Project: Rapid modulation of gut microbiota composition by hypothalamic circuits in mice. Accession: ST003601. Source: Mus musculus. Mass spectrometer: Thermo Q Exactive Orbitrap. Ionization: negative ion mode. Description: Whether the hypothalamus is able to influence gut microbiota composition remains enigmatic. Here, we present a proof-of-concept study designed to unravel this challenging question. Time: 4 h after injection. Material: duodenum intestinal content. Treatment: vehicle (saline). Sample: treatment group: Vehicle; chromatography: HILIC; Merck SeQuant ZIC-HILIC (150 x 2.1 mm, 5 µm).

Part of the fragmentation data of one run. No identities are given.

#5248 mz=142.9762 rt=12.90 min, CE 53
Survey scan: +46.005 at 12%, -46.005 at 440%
78.9594 100
96.9707 24
91.9890 8
50.9418 7

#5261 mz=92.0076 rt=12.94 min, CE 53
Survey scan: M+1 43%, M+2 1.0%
56.6959 100
69.1369 100
62.3649 95
50.8364 80

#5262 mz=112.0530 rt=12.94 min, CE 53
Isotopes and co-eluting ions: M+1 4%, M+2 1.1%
112.0531 100
91.9934 3
93.1014 2
100.8502 2

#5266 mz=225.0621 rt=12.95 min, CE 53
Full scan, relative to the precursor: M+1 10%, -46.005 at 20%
91.9920 100
102.8318 66
162.2838 64
94.6061 57

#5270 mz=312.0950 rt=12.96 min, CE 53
91.9908 100
134.0491 47
176.1815 40
161.9964 39
138.0278 37
123.9669 37
51.0285 31

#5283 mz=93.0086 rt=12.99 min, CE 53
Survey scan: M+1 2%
93.0103 100
70.5204 72
87.9998 71
71.1363 68
65.5867 63
59.8626 58
59.0683 57

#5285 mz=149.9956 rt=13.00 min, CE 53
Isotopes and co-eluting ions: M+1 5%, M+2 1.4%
91.9891 100
127.0713 100
88.0090 93
101.0329 89
53.0043 80
54.9588 79

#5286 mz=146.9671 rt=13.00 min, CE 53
61.9883 100
103.9527 4
110.8423 3
55.0118 3

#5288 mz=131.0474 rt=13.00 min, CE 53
91.9920 100
83.1808 71
53.9470 62
55.3259 57
55.8543 52

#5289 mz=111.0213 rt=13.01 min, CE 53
78.9594 100
111.0214 25
76.8696 15
52.9784 14
88.1820 14
80.6811 13
68.5887 12

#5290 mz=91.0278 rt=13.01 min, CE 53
63.3818 100
50.9004 100

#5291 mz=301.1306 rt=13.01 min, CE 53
93.8768 100
94.3512 86
61.9826 83
70.0200 74

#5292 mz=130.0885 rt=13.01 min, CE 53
61.9884 100
123.5565 31
88.0414 30
61.2206 27
58.7457 25

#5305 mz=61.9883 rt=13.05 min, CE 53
61.9884 100

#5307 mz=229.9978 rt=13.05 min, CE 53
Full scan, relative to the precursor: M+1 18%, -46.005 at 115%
68.9958 100
69.9992 26
112.9869 11
113.9902 10
123.1123 8

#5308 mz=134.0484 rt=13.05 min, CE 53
134.0488 100
107.0378 40
116.0090 29
91.9925 29
72.0175 18

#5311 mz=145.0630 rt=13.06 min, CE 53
86.9017 100
75.9186 92
136.0054 81
120.1176 80

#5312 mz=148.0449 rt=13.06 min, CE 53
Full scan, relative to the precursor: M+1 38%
91.9922 100
54.2010 79
53.8405 74
59.3562 72

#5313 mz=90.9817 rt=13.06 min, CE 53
54.9282 100
89.0580 98
67.1839 87

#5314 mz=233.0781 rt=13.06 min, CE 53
78.9596 100
91.9926 59
168.1885 39
96.9708 39
102.0571 38
70.0677 32
78.0567 31

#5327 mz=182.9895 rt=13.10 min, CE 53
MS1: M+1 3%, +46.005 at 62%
68.9958 100
112.9871 23

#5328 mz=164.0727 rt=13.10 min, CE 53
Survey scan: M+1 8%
164.0728 100
147.0463 92
119.1013 79
118.0141 78
55.0068 61

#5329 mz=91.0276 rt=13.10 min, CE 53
61.8913 100
82.6106 93

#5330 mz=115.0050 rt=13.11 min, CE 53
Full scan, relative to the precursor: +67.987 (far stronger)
102.8687 100
96.2046 100
53.3072 99
50.2757 84
55.7700 84

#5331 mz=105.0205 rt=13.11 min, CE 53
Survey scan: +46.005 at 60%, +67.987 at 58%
59.0138 100
59.5661 26
69.3110 24

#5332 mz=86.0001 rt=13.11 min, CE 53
71.7091 100
69.0971 74
51.5342 68

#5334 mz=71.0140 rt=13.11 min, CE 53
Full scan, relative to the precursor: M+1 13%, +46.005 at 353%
71.0141 100
54.3415 14

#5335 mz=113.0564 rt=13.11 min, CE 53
68.9958 100
91.9904 2

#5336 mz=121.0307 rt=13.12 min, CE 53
121.0308 100
73.9942 54
70.5893 47
58.4400 45
52.0573 44
58.5502 42
52.2775 40

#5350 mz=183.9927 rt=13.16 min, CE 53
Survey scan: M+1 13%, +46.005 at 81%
68.9959 100
69.9991 91
113.9908 29
91.9911 21
161.0048 19
159.8673 17
107.1318 16

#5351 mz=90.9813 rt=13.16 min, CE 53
70.7047 100

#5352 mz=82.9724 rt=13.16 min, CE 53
71.0122 100

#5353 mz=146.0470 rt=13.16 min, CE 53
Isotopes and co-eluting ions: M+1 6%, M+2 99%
75.4793 100
108.3282 85
96.9871 75
70.7621 73
114.5190 72

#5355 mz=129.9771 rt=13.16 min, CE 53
61.9884 100
91.9921 22
88.0411 19
76.9252 17

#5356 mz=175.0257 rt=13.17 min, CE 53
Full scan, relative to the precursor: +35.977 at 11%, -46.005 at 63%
87.0094 100
124.0163 77
91.1164 73
74.9532 64

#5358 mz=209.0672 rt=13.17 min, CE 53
91.9929 100
177.1226 60
113.1499 56
72.5616 43
54.0975 40
56.3630 38

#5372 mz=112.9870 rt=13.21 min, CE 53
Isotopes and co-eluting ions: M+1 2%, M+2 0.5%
68.9959 100
112.9870 3

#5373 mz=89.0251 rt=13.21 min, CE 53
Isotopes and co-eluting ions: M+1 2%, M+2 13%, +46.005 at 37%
89.0251 100
83.7713 2
69.3356 2
74.8054 2
74.2639 2
58.0150 2

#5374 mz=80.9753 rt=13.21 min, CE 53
55.4143 100
56.5807 98

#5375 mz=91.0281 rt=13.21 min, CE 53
69.8570 100
53.7941 93

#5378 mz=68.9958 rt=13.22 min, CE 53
50.5510 100

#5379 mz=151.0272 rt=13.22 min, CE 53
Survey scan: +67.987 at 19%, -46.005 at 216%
91.9911 100
151.0278 63
132.2485 52
63.5504 49
98.1494 39

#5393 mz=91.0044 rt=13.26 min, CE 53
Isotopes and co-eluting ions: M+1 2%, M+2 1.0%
80.6070 100
61.3489 88

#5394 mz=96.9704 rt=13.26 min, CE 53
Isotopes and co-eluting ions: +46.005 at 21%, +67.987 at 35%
78.9594 100
96.9706 7
79.9579 2

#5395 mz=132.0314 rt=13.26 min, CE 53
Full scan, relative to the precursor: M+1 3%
88.0413 100
91.9930 54
106.9944 50
97.9777 40
62.0018 37

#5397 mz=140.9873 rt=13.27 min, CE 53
130.0537 100
57.8069 82
63.3436 76
69.4464 75

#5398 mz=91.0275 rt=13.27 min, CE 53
61.9388 100
88.6549 94
51.6509 86
72.8987 86

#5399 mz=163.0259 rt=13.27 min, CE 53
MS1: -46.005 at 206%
84.0358 100
117.1286 89
95.3617 87
64.3217 80
66.4711 71

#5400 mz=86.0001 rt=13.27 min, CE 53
86.0003 100
65.3487 24
79.2698 23
56.6788 22
53.7052 20
50.4769 20

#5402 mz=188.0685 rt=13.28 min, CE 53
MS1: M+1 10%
74.0249 100
91.9934 88
95.5381 77
96.3886 68
62.9164 68
67.1723 62

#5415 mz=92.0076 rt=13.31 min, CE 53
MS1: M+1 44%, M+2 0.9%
84.1371 100
50.8354 98
52.8612 95
68.8390 94
65.9787 93

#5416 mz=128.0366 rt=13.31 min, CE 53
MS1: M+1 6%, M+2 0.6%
128.0368 100
91.9899 11
100.3969 8
78.2580 7
56.1810 7
61.8811 6

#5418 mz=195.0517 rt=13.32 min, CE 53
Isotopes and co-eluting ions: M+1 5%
75.0090 100
195.0532 65
59.0138 45
98.0882 25
125.0137 23

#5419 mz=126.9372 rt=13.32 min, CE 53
82.9468 100
91.9886 35
91.9941 34
82.9514 15

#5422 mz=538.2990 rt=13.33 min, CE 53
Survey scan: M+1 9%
110.0738 100
538.3007 83
91.9919 64
409.7774 58
122.0055 52
393.4437 49

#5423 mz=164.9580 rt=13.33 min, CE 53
78.9594 100
121.8914 23
64.5914 20
63.5844 17

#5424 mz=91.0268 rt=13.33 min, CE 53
65.9322 100
64.4383 80

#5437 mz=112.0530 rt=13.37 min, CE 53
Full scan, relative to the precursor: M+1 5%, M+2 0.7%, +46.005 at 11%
112.0531 100
107.8878 2
93.1031 2
69.9744 2

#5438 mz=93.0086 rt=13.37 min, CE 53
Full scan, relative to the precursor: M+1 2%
93.0104 100
86.6920 94
82.3426 88
59.7054 78
89.9748 75
59.5598 66
50.6687 56

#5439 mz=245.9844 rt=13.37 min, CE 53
61.9884 100
91.9918 6
122.5384 4
209.6215 4
240.5613 4
237.4590 4
169.6664 4
57.6119 3
54.7203 3
76.3579 3
71.3731 3
54.9916 3
61.8642 3
63.7367 3

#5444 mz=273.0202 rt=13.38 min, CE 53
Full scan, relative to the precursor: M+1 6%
68.9960 100
91.9900 40
169.1257 20
117.9558 19
129.0779 16

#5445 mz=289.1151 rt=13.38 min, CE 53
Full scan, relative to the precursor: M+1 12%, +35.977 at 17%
91.9894 100
91.9945 49
278.8140 38
259.1047 37
118.8897 35
79.0816 33
63.9172 29

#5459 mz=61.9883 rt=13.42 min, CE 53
61.9884 100
